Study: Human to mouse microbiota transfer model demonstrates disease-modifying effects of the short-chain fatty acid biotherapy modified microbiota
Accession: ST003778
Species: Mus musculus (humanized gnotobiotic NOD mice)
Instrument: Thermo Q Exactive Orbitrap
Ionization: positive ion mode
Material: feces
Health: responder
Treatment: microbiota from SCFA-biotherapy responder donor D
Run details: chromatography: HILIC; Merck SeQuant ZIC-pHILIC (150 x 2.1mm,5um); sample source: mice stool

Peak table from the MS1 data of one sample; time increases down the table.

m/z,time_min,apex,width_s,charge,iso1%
254.093,23.46,1.3e6,22,-,-
97.992,23.47,5.0e6,301,-,-
175.099,23.50,2.8e6,17,-,-
175.060,23.53,1.3e6,10,-,-
387.210,23.55,9.7e5,22,-,-
410.190,23.58,3.0e6,28,1,22
215.093,23.77,1.0e6,85,-,-
133.117,23.92,1.1e6,27,-,-
218.114,24.00,1.5e6,92,-,-
161.092,25.36,4.0e6,35,-,-
212.087,25.78,1.2e6,8,-,-
128.954,27.00,9.9e5,217,-,-
212.087,27.02,1.1e6,6,-,-
162.930,27.02,1.1e6,283,-,-
234.078,27.07,4.3e6,112,-,-
317.173,27.10,3.1e6,8,1,20
165.055,27.11,3.0e6,10,-,-
183.066,27.11,2.3e6,10,1,9
161.097,27.11,2.2e6,11,1,14
221.118,27.11,1.6e6,10,1,14
104.071,27.11,1.3e6,17,-,-
203.107,27.11,1.2e6,10,1,14
277.180,27.13,1.6e6,10,1,18
294.207,27.13,1.5e6,11,1,20
312.217,27.13,1.5e6,10,1,19
296.223,27.13,1.4e6,8,1,20
102.092,27.15,2.1e6,12,-,-
196.955,27.15,2.1e6,8,-,-
274.932,27.16,1.3e6,8,-,-
171.113,27.19,2.8e6,43,-,-
271.061,27.30,1.0e6,35,-,-
194.085,27.30,9.7e5,24,-,-
194.118,27.31,2.2e6,42,-,-
349.265,27.31,1.2e6,23,-,-
340.192,27.36,1.2e6,10,2,36
340.316,27.36,1.2e6,7,-,-
199.170,27.36,1.1e6,29,-,-
100.076,27.36,1.0e6,27,-,-
234.186,27.38,1.7e6,21,-,-
144.139,27.39,3.5e6,19,1,12
498.344,27.39,1.4e6,23,-,-
254.175,27.39,1.1e6,17,-,-
212.165,27.39,1.1e6,18,-,-
275.176,27.39,9.8e5,18,-,-
177.055,27.41,3.2e6,22,1,12
192.139,27.42,1.4e6,24,1,17
304.249,27.42,1.2e6,19,-,-
343.154,27.44,2.6e6,20,-,-
295.238,27.44,1.1e6,11,-,-
497.338,27.45,4.4e6,21,-,-
278.213,27.45,4.1e6,18,1,18
279.159,27.45,3.7e6,20,-,-
223.097,27.45,3.3e6,22,1,16
114.092,27.45,1.8e6,29,-,-
238.181,27.45,1.6e6,24,-,-
453.410,27.45,1.5e6,64,-,-
253.192,27.45,1.5e6,18,-,-
238.145,27.45,1.5e6,15,-,-
227.200,27.45,1.2e6,9,-,-
365.207,27.45,1.1e6,21,-,-
340.805,27.45,1.0e6,6,-,-
172.170,27.47,2.4e6,17,-,-
217.108,27.47,2.0e6,49,-,-
256.155,27.47,1.1e6,19,-,-
215.176,27.47,1.1e6,37,-,-
343.295,27.47,1.0e6,18,-,-
155.118,27.47,1.0e6,44,-,-
329.006,27.47,1.0e6,18,-,-
100.076,27.47,9.7e5,15,-,-
149.024,27.48,5.0e6,22,1,11
228.196,27.48,4.5e6,26,-,-
360.182,27.48,2.6e6,19,-,-
340.328,27.48,2.3e6,11,2,44
209.165,27.48,1.5e6,24,-,-
340.204,27.48,1.4e6,16,-,-
243.207,27.48,1.2e6,23,-,-
405.199,27.48,1.1e6,31,-,-
462.352,27.48,9.6e5,29,2,72
383.218,27.50,2.6e6,35,1,29
220.134,27.50,2.2e6,24,-,-
272.259,27.50,1.3e6,19,-,-
393.312,27.50,1.2e6,20,-,-
453.397,27.50,1.2e6,54,-,-
197.129,27.50,1.0e6,18,-,-
338.342,27.50,1.0e6,24,-,-
222.149,27.51,3.3e6,18,1,16
172.134,27.51,2.4e6,62,-,-
228.232,27.53,1.6e6,22,-,-
234.134,27.53,9.7e5,48,-,-
207.160,27.55,1.3e6,27,-,-
316.189,27.55,1.3e6,21,-,-
340.217,27.56,2.7e6,62,2,40
340.183,27.56,2.1e6,16,-,-
453.278,27.56,1.5e6,63,-,-
340.316,27.56,1.4e6,30,-,-
400.245,27.58,4.1e6,35,-,-
123.056,27.58,1.3e6,40,-,-
351.251,27.59,4.1e6,62,1,13
701.495,27.59,3.0e6,54,-,-
227.678,27.59,2.8e6,57,-,-
475.326,27.59,2.2e6,59,-,-
201.205,27.59,1.2e6,14,-,-
340.226,27.62,2.5e6,40,-,-
331.255,27.64,3.0e6,69,-,-
340.303,27.64,2.3e6,55,2,43
472.378,27.65,2.0e6,58,-,-
85.064,27.67,1.2e6,27,-,-
453.292,27.67,1.2e6,49,-,-
225.197,27.68,2.8e6,19,-,-
702.496,27.68,1.3e6,34,-,-
180.102,27.70,1.2e6,24,-,-
331.756,27.71,1.4e6,30,-,-
343.308,27.73,1.1e6,8,-,-
342.266,27.73,1.0e6,49,-,-
698.545,27.73,1.0e6,34,-,-
351.752,27.74,2.1e6,53,-,-
340.204,27.74,1.3e6,37,-,-
277.230,27.78,2.4e6,59,-,-
682.521,27.78,1.1e6,62,-,-
198.005,27.82,1.3e6,16,-,-
340.718,27.82,9.6e5,11,-,-
340.190,27.91,1.9e6,4,-,-
340.805,27.95,9.7e5,9,-,-
340.294,27.96,1.5e6,21,-,-
340.191,28.02,1.3e6,13,-,-
340.339,28.16,1.3e6,4,-,-
112.087,28.24,2.1e6,111,-,-
151.033,29.30,1.6e6,21,1,9
